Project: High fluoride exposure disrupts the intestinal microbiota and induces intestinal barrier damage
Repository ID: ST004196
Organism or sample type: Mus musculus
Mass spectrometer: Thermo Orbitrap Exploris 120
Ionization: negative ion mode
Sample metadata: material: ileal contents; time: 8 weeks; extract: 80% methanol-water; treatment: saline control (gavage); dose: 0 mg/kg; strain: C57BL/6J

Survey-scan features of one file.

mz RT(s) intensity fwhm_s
485.2923 313 6.9e5 3
639.3738 313 5.8e5 3
117.9284 313 3.3e6 2
509.2202 313 6.4e5 3
793.5254 313 5.8e5 2
387.2531 314 2.0e6 3
505.3164 314 1.1e6 3
662.1725 314 6.8e5 9
508.1685 314 5.1e5 3
115.9205 314 3.2e6 6
389.2689 314 3.0e6 3
433.2588 314 2.2e6 4
653.3895 314 1.8e6 3
328.1601 314 1.1e6 10
732.0969 314 8.7e5 8
619.3480 314 8.4e5 3
330.1736 314 7.1e5 8
631.3480 314 1.6e6 4
491.7546 314 1.3e6 3
283.1909 314 8.6e5 2
825.5511 314 7.9e5 2
607.3480 314 7.0e5 3
486.3434 314 6.5e5 2
425.2448 314 5.0e5 3
412.2518 314 1.3e6 20
586.3158 314 7.4e5 3
475.2903 314 7.1e5 3
536.3368 314 6.6e5 2
239.1284 315 1.2e6 2
349.1648 315 9.4e5 3
515.2860 315 5.1e5 3
442.3169 315 1.6e6 3
374.2903 315 5.9e5 2
487.3062 315 5.8e5 3
438.2630 316 7.3e5 3
449.3265 316 2.6e6 3
293.1784 316 1.9e6 27
461.1475 316 6.8e5 3
361.2223 316 4.4e6 3
510.1253 316 5.3e5 3
458.2862 317 2.1e6 3
410.1997 317 1.6e6 3
477.3216 317 9.8e5 3
558.2115 317 6.7e5 2
492.2781 317 3.4e6 15
663.3376 317 2.1e6 2
437.3487 317 9.5e5 2
445.2952 317 8.2e5 3
637.3947 317 7.2e5 3
523.3275 317 6.6e5 3
400.1469 317 5.1e5 14
194.0819 317 2.1e6 3
502.3529 317 1.3e6 2
235.1335 317 9.0e5 2
373.2224 317 6.2e5 3
541.2830 318 9.5e5 21
313.2378 318 3.8e6 3
112.9854 318 1.1e6 23
483.3133 318 5.2e5 2
388.3058 318 2.7e6 2
378.2771 318 2.2e6 2
536.3372 318 3.8e6 2
249.1491 319 7.9e5 3
192.9284 319 5.9e5 15
739.3355 319 5.4e5 3
463.3421 319 5.2e5 5
636.2619 319 5.1e5 2
507.3329 319 5.8e5 5
115.9204 320 3.0e6 1
468.3321 320 1.8e6 2
607.3481 320 1.1e6 3
439.1789 320 1.1e6 10
300.1236 320 1.0e6 3
507.2049 320 9.3e5 5
491.7545 320 6.1e5 5
117.9284 320 3.1e6 1
457.2565 320 1.0e6 5
663.3376 320 4.3e6 2
425.2454 320 2.3e6 4
779.5456 320 2.1e6 4
361.2374 320 1.3e6 2
797.5564 320 6.5e5 4
199.8507 320 5.8e5 21
489.1942 321 1.5e6 4
325.1836 321 1.1e6 21
115.9204 321 2.9e6 2
438.2621 321 1.3e6 3
311.2221 321 7.9e5 8
537.1992 321 6.2e5 5
527.3011 321 1.1e6 3
479.3372 321 7.4e5 3
855.5799 321 6.2e5 5
117.9284 322 3.1e6 1
471.3109 322 1.7e6 3
491.3007 322 9.1e5 2
316.7783 322 7.6e5 13
522.3256 322 6.6e5 3
500.1411 322 5.2e5 10
445.2951 322 1.6e6 2
461.2536 322 8.7e5 2
633.3636 323 2.3e6 3
279.1596 323 1.2e6 4
91.0035 323 3.5e6 7
498.1904 323 2.1e6 2
387.2532 323 1.2e6 3
234.8194 323 9.1e5 11
433.2586 323 7.9e5 3
434.2401 323 5.5e5 3
269.2118 323 6.3e5 3
578.3261 324 2.7e6 2
459.1472 324 1.5e6 2
497.2925 324 1.0e6 27
476.2775 324 9.0e5 2
485.3262 324 6.4e5 3
395.1983 324 5.6e5 2
449.3267 324 2.4e6 2
249.1491 324 8.8e5 2
543.2989 324 7.1e5 9
549.2514 324 5.7e5 3
415.2627 324 5.7e5 2
461.3087 324 5.0e5 2
631.3840 324 2.1e6 2
495.3319 324 2.0e6 3
612.3299 324 6.7e5 2
190.9280 324 5.1e5 12
438.2622 325 9.0e5 3
309.2065 325 7.0e5 2
339.1655 325 6.6e5 2
333.2065 325 5.4e5 2
606.5096 325 4.9e5 12
117.9284 325 3.5e6 3
564.3300 325 1.6e6 2
469.2949 325 2.3e6 2
447.3107 325 2.3e6 3
444.3322 325 1.2e6 1
539.2152 326 1.1e6 5
285.2064 326 1.1e6 3
442.2914 326 1.0e6 2
629.3321 326 9.5e5 3
569.2209 326 5.8e5 2
115.9205 326 4.1e6 4
577.3636 326 2.1e6 2
526.3147 326 1.5e6 3
861.5883 326 1.2e6 2
520.3014 326 9.6e5 3
790.6195 326 6.4e5 1
537.2147 326 6.0e5 5
427.2610 326 3.5e6 3
509.2203 326 3.0e6 3
736.5182 326 1.9e6 63
819.5531 326 1.7e6 3
839.6020 326 1.7e6 2
493.3159 326 1.4e6 3
489.2148 326 1.0e6 2
688.9089 326 7.7e5 2
494.2935 326 7.0e5 7
883.5010 326 6.2e5 3
797.5561 326 6.0e5 3
655.3450 326 5.8e5 21
969.6565 326 5.2e5 2
805.5585 327 4.3e6 3
87.1763 327 3.3e6 2
907.5949 327 2.0e6 3
784.5421 327 1.4e6 2
429.2576 327 1.2e6 3
87.2878 327 8.4e5 2
265.1474 327 6.8e5 14
218.8520 327 5.5e5 22
117.9284 327 4.3e6 2
591.1348 327 2.6e6 3
857.5955 327 2.5e6 3
492.7625 327 1.9e6 3
595.3841 327 1.8e6 3
799.5712 327 1.7e6 3
277.7695 327 9.8e5 11
524.2768 327 8.4e5 3
781.5606 327 2.0e6 2
428.2647 327 8.2e5 3
214.8589 327 7.8e5 6
884.5058 327 5.7e5 2
217.8534 327 1.7e6 28
467.3101 327 1.1e6 33
493.3533 327 9.5e5 3
422.2572 327 8.9e5 3
885.5032 327 6.7e5 3
494.3584 327 5.2e5 4
201.8017 328 7.3e5 10
612.3297 328 1.4e6 3
633.3636 328 6.8e5 3
536.3370 328 6.8e5 2
321.2076 328 6.3e5 3
762.5729 328 5.3e5 8
737.5212 328 8.4e5 60
476.2777 328 6.8e5 2
199.8046 329 3.7e6 11
153.8682 329 1.5e6 12
538.3520 329 9.9e5 2
609.3633 329 2.8e6 3
588.3297 329 2.3e6 1
470.3477 329 9.5e5 1
485.3264 329 8.7e5 2
190.9280 329 5.0e5 3
136.8914 329 2.5e6 32
564.3298 329 2.1e6 2
91.0035 330 3.0e6 9
371.2541 330 2.7e6 3
459.2717 330 2.1e6 6
471.1793 330 1.0e6 2
907.5939 330 2.6e6 4
821.5520 330 2.5e6 4
763.5438 330 1.2e6 2
764.5496 330 9.8e5 3
87.2876 330 2.6e6 1
799.5702 330 2.5e6 4
438.1983 330 1.6e6 6
118.9266 330 1.5e6 6
688.9087 330 1.4e6 3
507.2258 330 5.4e5 3
883.6258 330 5.1e5 3
146.9273 330 5.0e5 4
969.6660 331 4.5e6 3
98.9389 331 2.6e6 6
677.2987 331 1.2e6 3
490.2183 331 9.1e5 3
885.5539 331 6.0e5 2
196.1471 331 5.0e5 3
132.8676 331 4.9e5 4
132.9231 331 2.9e6 3
591.3522 331 1.6e6 3
859.5994 331 1.3e6 4
883.4994 331 9.4e5 4
983.6442 331 8.0e5 3
863.6024 331 5.5e5 3
579.3168 331 5.4e5 3
805.5584 331 4.3e6 4
689.4110 331 1.3e6 3
800.5733 331 1.2e6 4
195.8966 331 9.1e5 3
86.8408 331 8.5e5 2
517.2622 331 7.5e5 9
792.5062 331 6.3e5 4
109.3235 331 6.1e5 3
87.3991 331 6.0e5 3
133.9232 331 5.7e5 3
544.2676 331 5.3e5 4
477.3030 331 5.2e5 18
454.2795 332 1.5e6 4
797.5560 332 8.0e5 4
356.1893 332 5.7e5 32
489.2151 332 2.8e6 4
823.6080 332 6.3e5 3
438.2536 332 5.1e5 2
489.1936 332 1.6e6 3
510.1850 332 1.3e6 5
884.5045 332 6.8e5 4
507.2040 332 6.6e5 4
900.6444 332 6.3e5 4
388.2156 332 5.9e5 4
532.2100 332 5.5e5 4
866.5018 332 1.0e6 3
194.9054 332 7.6e5 4
279.1266 332 5.3e5 4
388.2517 333 1.5e6 27
425.2450 333 1.1e6 3
517.3112 333 5.9e5 6
591.1347 333 3.4e6 2
552.1264 333 1.5e6 3
279.7665 333 1.1e6 3
277.7694 333 9.3e5 3
531.2025 333 8.5e5 2
415.2804 333 4.4e6 3
515.2059 333 1.3e6 2
447.2411 333 5.2e5 4
847.6078 334 2.8e6 1
459.2717 334 1.8e6 3
539.2143 334 8.2e5 2
295.1396 334 6.6e5 2
555.2408 334 9.5e5 2
896.6602 334 7.4e5 1
660.1665 334 5.4e5 8
615.3165 334 1.0e6 2
501.3213 334 3.6e6 3
604.2936 334 2.4e6 2
261.1491 334 9.6e5 2
295.2272 334 8.5e5 3
593.3677 334 8.1e5 3
253.1804 334 6.7e5 4
930.6445 335 8.6e5 2
527.3009 335 1.2e6 2
447.3107 335 2.6e6 3
574.3294 335 1.6e6 2
297.1178 335 9.6e5 9
612.2601 335 9.0e5 3
684.2833 335 6.6e5 2
277.1439 336 1.2e6 2
479.3371 336 7.4e5 4
606.3401 336 5.8e5 2
495.3319 336 2.5e6 3
449.3266 336 2.3e6 3
508.3552 336 6.1e5 21
311.2221 336 1.5e6 3
354.1735 336 1.3e6 16
568.2672 336 1.1e6 5
606.5096 337 5.6e5 16
617.3323 337 1.3e6 2
723.3040 337 6.2e5 3
201.8017 337 8.4e5 7
199.8046 338 4.0e6 7
341.2437 338 1.2e6 2
579.3896 338 1.2e6 3
439.2694 338 7.9e5 2
565.2283 338 5.0e5 7
577.3737 338 2.1e6 3
199.8506 338 6.1e5 8
762.5728 338 6.0e5 13
343.2270 338 1.7e6 3
234.8194 338 8.4e5 7
316.7783 338 7.1e5 7
117.9284 339 2.9e6 1
493.3159 339 1.3e6 3
544.2666 339 5.1e5 4
200.8584 339 1.0e6 16
91.0035 339 2.6e6 3
552.2027 339 6.4e5 2
261.1491 339 5.7e5 2
590.3456 339 5.3e5 2
593.3686 339 5.1e5 4
675.2833 340 7.7e5 2
688.2605 340 5.3e5 4
173.9258 341 1.0e6 20
129.9361 341 6.6e5 8
960.6377 341 6.6e5 3
530.3011 341 4.1e6 3
640.2549 341 2.8e6 3
886.6162 341 2.6e6 3
608.3172 341 1.2e6 4
623.3419 341 8.7e5 4
480.3081 341 1.3e6 3
465.3207 341 1.9e6 3
469.2948 341 1.7e6 2
101.9335 342 3.2e6 6
295.2272 342 1.6e6 2
413.2536 342 5.3e5 2
577.3010 342 1.5e6 3
588.1717 342 1.1e6 3
436.3171 342 8.0e5 2
115.9205 343 3.9e6 4
460.3172 343 7.2e5 3
355.2593 343 1.6e6 2
631.3479 343 7.2e5 3
507.3326 343 7.1e5 3
463.3422 343 7.0e5 2
509.3462 343 6.5e5 2
461.3257 343 5.1e5 3
115.9205 344 4.3e6 1
407.1886 344 5.3e5 7
101.9335 344 3.6e6 3
117.9284 344 3.0e6 4
529.2217 344 1.5e6 3
483.3118 344 8.5e5 3
319.2272 345 1.4e6 4
455.2909 345 1.3e6 2
115.9205 345 4.2e6 1
277.7696 345 6.1e5 27
475.3058 346 3.9e6 2
577.3011 346 3.2e6 3
316.7783 346 6.8e5 24
501.3216 346 1.6e6 3
407.2916 347 2.7e6 2
455.3157 347 2.1e6 3
507.2171 347 6.6e5 2
373.2376 347 3.7e6 2
355.2269 347 7.1e5 2
478.2917 347 5.8e5 3
431.2907 347 3.3e6 2
117.9284 347 3.1e6 3
441.2751 347 1.4e6 2
405.2638 347 8.7e5 15
531.2165 347 6.1e5 2
115.9205 347 4.5e6 2
451.2694 348 1.2e6 27
313.1803 348 5.0e5 2
233.1543 348 2.4e6 2
440.2468 348 5.6e5 2
279.7667 348 5.4e5 25
101.9335 348 4.0e6 3
199.8507 348 6.3e5 16
493.3534 348 5.8e5 2
618.3099 348 5.7e5 19
393.2750 348 4.5e6 2
566.3456 348 2.7e6 4
436.2826 348 2.3e6 3
91.0035 348 2.2e6 6
493.2003 348 7.8e5 2
427.2703 349 8.5e5 3
417.2750 349 4.0e6 2
517.2006 349 6.3e5 2
577.3737 349 1.3e6 3
683.3849 349 1.1e6 3
579.3896 350 1.8e6 3
